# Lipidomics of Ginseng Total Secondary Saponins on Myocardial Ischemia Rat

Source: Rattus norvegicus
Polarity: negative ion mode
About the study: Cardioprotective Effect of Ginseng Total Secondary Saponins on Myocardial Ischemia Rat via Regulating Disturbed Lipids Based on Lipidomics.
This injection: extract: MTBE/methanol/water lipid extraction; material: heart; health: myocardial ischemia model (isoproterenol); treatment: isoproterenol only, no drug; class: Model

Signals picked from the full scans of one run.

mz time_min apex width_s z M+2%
836.588 3.40 2.8e4 5 1 -
943.654 6.61 1.6e4 5 1 -
661.276 6.63 1.9e5 9 1 5
683.258 6.63 3.4e4 9 1 -
691.225 6.76 2.5e4 14 1 9
601.254 6.78 5.5e5 13 1 4
623.237 6.78 1.3e5 12 1 4
586.316 6.94 2.5e4 7 1 -
498.264 7.01 3.3e4 7 1 -
595.289 7.07 1.2e5 5 1 5
643.289 7.07 2.9e4 5 1 -
663.276 7.07 2.5e4 4 1 -
538.315 7.10 5.8e4 7 1 -
619.288 7.12 4.9e5 7 1 4
687.276 7.12 5.8e4 7 1 6
826.559 7.12 3.3e4 27 1 28
713.474 7.12 2.8e4 47 - -
498.263 7.16 2.1e4 5 1 -
568.269 7.18 9.4e4 7 1 4
520.268 7.18 2.1e4 7 1 -
566.251 7.19 1.5e4 7 1 -
544.269 7.21 8.0e4 5 1 3
740.493 7.23 4.1e4 27 1 -
643.289 7.23 2.4e4 7 1 -
595.289 7.25 1.3e5 5 1 4
853.577 7.25 4.2e4 26 1 -
663.276 7.25 2.6e4 5 1 -
619.288 7.29 4.1e5 7 1 4
687.276 7.29 5.2e4 7 1 5
538.315 7.30 6.9e4 7 1 -
645.304 7.32 1.9e4 5 1 -
544.269 7.36 4.3e4 5 1 -
555.273 7.36 2.3e4 4 1 -
989.674 7.36 2.2e4 5 1 25
1102.759 7.36 1.7e4 5 1 24
520.268 7.36 1.7e4 5 1 -
507.273 7.38 9.4e4 5 1 -
603.270 7.38 3.7e4 9 1 -
575.260 7.38 2.3e4 4 - -
680.317 7.41 8.0e4 5 1 -
612.329 7.43 9.6e5 5 1 5
564.307 7.43 1.9e4 6 1 -
1179.664 7.43 1.9e4 4 - -
570.283 7.43 1.6e4 6 1 -
700.305 7.43 1.5e4 5 1 -
1083.663 7.45 1.7e5 5 1 19
632.317 7.45 1.3e5 6 1 5
1151.650 7.45 2.3e4 4 1 -
723.502 7.45 2.2e4 5 1 -
836.587 7.45 1.6e4 28 1 -
564.330 7.47 1.9e6 5 1 3
504.309 7.47 1.8e4 6 1 -
1131.662 7.48 1.3e5 8 1 23
1155.663 7.48 2.1e4 6 1 -
1107.662 7.50 1.8e5 5 1 22
656.317 7.50 5.6e4 6 1 -
588.329 7.52 2.0e6 6 1 4
528.309 7.52 3.2e4 6 1 -
524.258 7.52 1.8e4 4 - -
1067.609 7.53 2.7e5 5 1 19
592.264 7.53 5.3e4 6 1 -
555.272 7.53 1.5e4 7 - -
524.277 7.55 1.3e6 7 1 3
1049.562 7.55 2.4e5 5 1 17
615.269 7.55 2.3e4 5 - -
1032.557 7.55 1.8e4 5 1 -
1071.544 7.55 1.5e4 4 - -
953.563 7.56 2.0e4 4 - -
476.278 7.58 2.0e5 5 1 -
1025.562 7.58 2.0e5 8 1 21
507.272 7.58 1.3e5 5 1 -
531.272 7.58 2.2e4 6 - -
544.265 7.58 1.8e4 5 - -
1091.609 7.58 1.7e4 10 1 -
1001.562 7.60 5.1e5 5 1 18
977.563 7.60 9.1e4 5 1 15
613.333 7.60 5.4e4 6 - -
501.273 7.60 2.1e4 3 - -
1047.544 7.60 1.7e4 8 1 -
1008.556 7.60 1.7e4 4 - -
568.265 7.61 7.0e4 6 1 -
1023.544 7.61 3.1e4 5 1 30
500.277 7.63 1.2e6 6 1 2
1019.609 7.63 1.4e5 6 1 16
571.288 7.63 2.9e4 5 1 -
564.330 7.66 6.0e5 7 1 4
1043.609 7.66 2.1e5 8 1 20
1083.661 7.66 4.2e4 6 1 21
632.316 7.66 2.8e4 7 - -
528.309 7.66 2.1e4 7 1 -
1111.596 7.66 1.8e4 6 1 -
588.329 7.68 8.3e5 6 1 4
1049.562 7.68 1.5e5 5 1 21
1107.662 7.68 7.1e4 5 1 16
592.264 7.68 4.9e4 6 1 -
582.282 7.70 3.2e4 10 1 -
615.269 7.70 3.1e4 5 1 -
1131.662 7.70 2.4e4 6 1 -
656.317 7.70 2.3e4 7 - -
1008.557 7.71 2.7e4 4 1 -
1093.625 7.71 1.5e4 4 - -
614.345 7.73 8.4e4 6 1 5
558.283 7.75 4.8e4 5 1 -
953.563 7.75 1.8e4 5 - -
1020.533 7.75 1.7e4 5 1 -
1001.560 7.76 5.2e5 5 1 18
996.534 7.76 1.8e5 5 1 -
977.562 7.76 1.6e5 4 1 17
476.278 7.76 1.1e5 6 1 -
991.508 7.76 1.0e5 4 1 -
568.265 7.76 6.7e4 7 1 -
1023.543 7.76 2.6e4 6 1 -
999.542 7.76 2.1e4 4 - -
958.521 7.76 2.0e4 4 1 -
500.781 7.76 1.9e4 5 - -
500.277 7.78 1.5e6 6 1 3
495.251 7.78 2.6e5 6 1 4
522.283 7.78 4.4e4 6 1 -
447.251 7.79 1.5e5 6 1 -
972.535 7.79 1.4e5 7 1 21
967.508 7.79 1.1e5 5 1 21
994.516 7.79 1.7e4 6 1 -
943.509 7.81 2.8e5 6 1 16
526.293 7.81 2.7e5 3 1 3
948.535 7.81 1.3e5 6 1 16
1027.577 7.81 7.1e4 5 1 18
500.270 7.81 2.9e4 10 - -
919.510 7.83 3.3e5 6 1 12
895.510 7.83 1.1e5 6 1 17
995.608 7.83 7.1e4 6 1 15
998.551 7.83 5.3e4 5 1 15
990.581 7.83 2.1e4 5 1 -
979.529 7.83 1.8e4 10 - -
966.581 7.84 9.3e4 6 1 18
942.582 7.84 6.4e4 5 1 16
984.555 7.84 4.4e4 7 1 -
1021.625 7.84 3.9e4 4 1 -
597.303 7.84 3.5e4 12 1 -
540.329 7.86 6.4e5 6 1 2
483.272 7.86 5.1e5 8 1 2
931.530 7.86 8.3e4 7 1 16
978.602 7.86 7.3e4 5 1 15
1035.661 7.86 3.8e4 4 1 -
608.317 7.86 2.9e4 7 - -
955.529 7.87 1.5e5 7 1 16
471.251 7.89 3.1e5 9 1 3
967.550 7.89 7.9e4 6 1 14
590.345 7.89 6.4e4 6 1 -
539.238 7.89 2.9e4 10 - -
1016.598 7.89 1.5e4 5 1 -
614.345 7.91 8.2e4 6 1 -
551.259 7.91 3.9e4 8 1 -
936.557 7.92 5.9e4 5 1 -
924.536 7.92 3.8e4 6 1 20
900.536 7.92 2.6e4 5 1 -
953.562 7.92 1.5e4 6 1 -
452.278 7.94 1.3e5 6 1 -
905.563 7.94 4.8e4 5 1 -
979.577 7.96 7.3e4 4 1 17
1010.572 7.96 4.9e4 5 1 12
520.265 7.96 3.6e4 6 1 -
572.298 7.96 3.4e4 5 1 -
526.293 7.98 7.4e5 5 1 3
1053.593 7.98 5.2e4 4 1 15
594.280 7.98 4.8e4 6 1 -
962.573 7.98 4.0e4 5 1 -
993.566 7.98 3.4e4 6 1 20
522.283 7.98 2.9e4 7 1 -
502.293 7.98 2.1e4 5 - -
981.546 7.98 1.8e4 5 1 -
509.288 7.99 9.5e5 7 1 2
1036.588 7.99 7.8e4 5 1 20
1058.569 7.99 1.5e4 4 1 -
1019.583 8.01 1.1e5 5 1 16
577.275 8.01 5.2e4 7 1 -
1022.628 8.01 2.0e4 10 - -
1004.619 8.04 2.1e5 6 1 15
1072.607 8.04 2.8e4 5 1 -
480.309 8.04 2.0e4 5 - -
540.329 8.06 1.8e6 6 1 3
1035.662 8.06 2.7e5 4 1 14
608.317 8.06 1.1e5 6 1 4
1103.650 8.06 3.0e4 4 1 -
992.599 8.08 3.1e4 6 1 -
1061.677 8.09 1.0e5 5 1 17
497.267 8.09 6.0e4 6 1 -
947.609 8.11 1.5e5 5 1 11
634.332 8.11 4.3e4 10 1 -
1018.615 8.11 1.8e4 4 1 -
566.345 8.13 1.0e6 8 1 4
950.552 8.13 2.1e4 5 1 -
572.298 8.13 1.8e4 6 1 -
452.278 8.14 3.0e5 5 1 -
973.625 8.14 2.4e5 6 1 14
905.563 8.14 2.2e5 5 1 12
1087.694 8.14 4.3e4 8 1 22
979.578 8.14 3.8e4 5 1 -
927.544 8.14 2.7e4 5 1 -
1041.612 8.14 2.3e4 6 1 -
1047.641 8.14 2.1e4 7 1 20
862.521 8.14 2.0e4 5 - -
502.293 8.14 1.8e4 7 - -
520.265 8.16 4.6e4 7 1 -
962.572 8.18 1.6e5 6 1 13
984.554 8.18 2.0e4 5 1 -
1030.635 8.19 9.9e4 5 1 21
509.287 8.21 9.4e5 8 1 3
1019.582 8.21 1.4e5 5 1 16
577.274 8.21 6.2e4 7 1 -
1041.565 8.21 1.6e4 5 1 -
931.578 8.23 4.2e4 7 1 12
1010.570 8.23 1.6e4 6 1 -
933.545 8.24 1.2e5 6 1 13
988.587 8.24 1.2e5 6 1 14
876.536 8.24 3.6e4 5 1 -
957.592 8.26 2.5e5 5 1 14
546.281 8.26 6.1e4 7 1 -
924.534 8.26 3.0e4 7 1 -
979.575 8.26 2.9e4 5 - -
478.293 8.28 8.5e5 5 1 2
902.551 8.28 3.1e5 6 1 11
847.509 8.28 2.1e5 7 1 11
1005.592 8.28 2.6e4 6 1 -
950.551 8.29 2.1e4 7 1 -
423.251 8.31 1.4e5 8 1 -
999.640 8.31 1.2e5 11 1 19
616.361 8.31 8.1e4 6 1 -
491.238 8.31 3.0e4 8 1 -
423.246 8.31 2.6e4 7 1 -
994.614 8.31 1.7e4 5 1 -
944.598 8.33 1.6e5 6 1 14
506.325 8.33 2.1e4 8 1 -
1012.586 8.33 1.7e4 6 1 -
566.345 8.36 1.2e6 7 1 3
634.332 8.36 8.0e4 6 1 5
1087.694 8.36 5.2e4 5 1 19
1049.656 8.38 5.4e4 5 1 21
952.568 8.38 2.8e4 4 1 15
826.557 8.38 2.2e4 32 1 -
596.296 8.40 3.6e4 6 1 -
497.267 8.40 2.5e4 6 1 -
1057.624 8.40 2.2e4 5 1 -
528.301 8.40 1.9e4 8 - -
1007.608 8.41 1.2e5 6 1 18
592.361 8.41 3.5e4 6 1 -
853.576 8.43 3.7e4 43 1 11
526.351 8.43 3.4e4 7 1 -
1029.591 8.43 1.8e4 9 1 13
478.293 8.45 8.3e5 5 1 2
957.593 8.45 3.6e5 5 1 15
599.319 8.45 3.0e4 7 1 -
546.280 8.46 1.3e5 7 1 2
979.575 8.46 5.3e4 5 1 14
740.492 8.46 3.1e4 58 1 -
914.552 8.46 1.5e4 5 1 -
616.360 8.48 5.1e4 6 1 -
614.267 8.48 1.8e4 9 - -
917.600 8.50 1.5e4 4 1 -
928.568 8.52 4.2e4 6 1 13
528.308 8.55 7.5e5 6 1 3
449.267 8.55 1.4e5 9 1 1
596.296 8.55 5.9e4 6 1 5
1057.625 8.55 4.1e4 5 1 21
1000.565 8.55 3.0e4 5 1 13
978.583 8.57 1.2e5 5 1 16
899.541 8.57 1.2e5 6 1 14
517.254 8.59 4.4e4 8 1 -
554.345 8.59 4.4e4 6 1 -
921.523 8.59 1.9e4 8 1 -
536.299 8.59 1.9e4 6 1 -
592.361 8.61 3.6e4 7 1 -
1049.594 8.62 2.1e4 5 1 14
949.557 8.64 1.5e4 5 1 -
599.319 8.66 3.4e5 8 1 4
667.307 8.66 3.6e4 7 1 -
499.283 8.68 1.4e5 5 1 3
552.367 8.68 2.6e4 8 1 -
567.270 8.68 2.3e4 7 1 -
504.309 8.68 1.5e4 5 1 -
466.294 8.68 1.5e4 7 1 -
524.300 8.75 1.3e5 7 1 4
546.282 8.75 2.4e4 8 1 -
554.326 8.81 1.5e4 5 1 -
568.362 8.90 3.7e5 7 - -
637.353 8.90 1.5e4 7 - -
511.305 8.99 5.2e4 7 1 -
480.310 9.01 1.2e5 7 1 -
548.297 9.01 4.1e4 4 1 -
961.628 9.01 2.2e4 5 1 -
763.532 9.06 5.9e4 5 1 13
762.536 9.06 1.6e4 4 - -
739.532 9.08 2.0e5 6 1 10
738.536 9.10 4.4e4 6 - -
585.352 9.10 1.7e4 8 1 -
636.349 9.12 2.3e5 7 1 4
1091.727 9.12 2.0e5 5 1 19
704.337 9.12 3.4e4 7 1 -
1159.716 9.12 2.5e4 6 1 33
723.502 9.12 1.7e4 14 1 -
568.361 9.13 3.0e6 7 1 4
715.531 9.13 3.7e5 5 1 10
714.536 9.13 9.0e4 6 1 4
508.341 9.15 4.0e4 8 1 -
1071.660 9.17 2.7e4 5 1 -
1003.671 9.18 2.1e5 6 1 17
480.309 9.22 8.9e5 9 1 2
961.623 9.22 5.5e5 6 1 13
548.296 9.22 1.3e5 6 1 -
983.605 9.22 9.5e4 6 1 15
918.583 9.22 3.7e4 6 1 15
853.576 9.22 3.6e4 17 1 12
826.557 9.22 2.1e4 20 1 31
480.812 9.22 2.0e4 5 - -
616.283 9.22 1.8e4 8 1 -
1051.594 9.22 1.6e4 6 1 -
740.492 9.23 3.5e4 29 1 -
932.597 9.27 3.1e5 5 1 14
954.579 9.27 5.1e4 6 1 14
889.556 9.27 1.6e4 7 - -
451.282 9.28 8.5e5 7 1 2
974.645 9.28 1.7e4 7 1 -
903.570 9.30 5.4e5 6 1 13
451.786 9.30 2.2e4 5 - -
925.553 9.32 7.8e4 7 1 14
451.276 9.32 4.7e4 8 1 15
594.376 9.32 2.2e4 6 - -
993.541 9.32 1.7e4 7 1 -
538.314 9.32 1.7e4 9 1 -
519.270 9.34 1.2e5 9 1 -
587.257 9.35 2.3e4 11 1 -
556.340 9.37 2.5e4 5 1 -
506.325 9.39 2.6e4 5 1 -
667.532 9.59 2.8e5 5 1 9
666.536 9.59 6.5e4 5 1 -
582.378 9.61 2.4e4 7 1 -
494.326 9.70 1.8e4 7 1 -
719.563 9.81 5.8e5 7 1 9
718.567 9.81 1.2e5 7 1 -
787.551 9.81 2.2e4 7 1 -
804.541 9.81 1.8e4 7 1 14
769.579 9.81 1.6e4 5 1 -
596.394 10.05 1.5e4 8 1 -
758.403 10.30 3.0e4 5 1 -
712.397 10.30 2.2e4 5 1 -
776.413 10.34 2.2e4 10 1 -
723.594 10.43 6.0e5 5 1 9
722.598 10.43 1.2e5 5 - -
740.492 10.43 5.9e4 7 1 7
826.559 10.43 5.0e4 5 1 27
853.577 10.43 4.7e4 7 1 11
713.474 10.43 4.3e4 7 1 28
457.298 10.45 2.7e4 7 1 -
455.319 10.45 2.3e4 5 - -
760.419 10.50 2.2e5 8 1 11
750.389 10.50 1.0e5 7 1 33
714.413 10.50 9.0e4 8 1 9
777.408 10.50 5.0e4 5 1 11
799.430 10.50 2.5e4 5 1 -
828.407 10.52 3.6e4 5 1 -
812.411 10.57 2.0e4 10 - -
744.422 10.59 7.1e6 4 1 10
698.417 10.59 1.4e6 4 1 9
734.394 10.59 2.8e5 7 1 33
761.413 10.59 1.1e5 7 1 11
508.282 10.59 4.9e4 4 1 -
783.435 10.59 4.9e4 7 1 13
745.454 10.59 2.1e4 4 1 -
758.440 10.59 2.0e4 4 1 -
954.661 10.59 1.5e4 4 1 -
699.406 10.61 1.5e4 6 1 -
740.492 10.73 9.7e4 8 1 7
723.502 10.73 7.3e4 4 1 7
713.473 10.75 9.2e4 7 1 27
826.558 10.75 7.4e4 8 1 30
853.577 10.75 7.0e4 8 1 10
923.506 10.84 5.5e5 9 1 13
945.488 10.84 6.6e4 10 1 11
461.753 10.84 2.4e4 9 2 -
1013.477 10.84 1.8e4 11 1 15
420.299 11.12 1.5e4 5 - -
861.470 11.13 1.9e4 11 1 14
925.524 11.15 3.4e4 11 1 17
713.474 11.21 1.1e5 9 1 26
723.503 11.21 7.5e4 5 1 7
836.588 11.21 3.7e4 5 1 11
878.481 11.21 3.4e4 4 - -
826.559 11.22 8.8e4 9 1 27
853.577 11.22 6.8e4 9 - -
939.642 11.22 1.5e4 8 1 25
862.487 11.24 3.6e4 4 - -
714.413 11.24 2.4e4 5 1 -
945.488 11.26 7.0e4 7 1 11
1013.476 11.26 1.5e4 7 1 -
923.504 11.28 7.6e5 7 1 12
879.476 11.28 4.5e4 4 1 15
837.469 11.28 3.6e4 7 1 16
461.752 11.28 3.0e4 7 2 -
911.485 11.28 2.1e4 11 - -
887.487 11.33 2.2e4 14 - -
863.446 11.35 1.7e4 9 - -
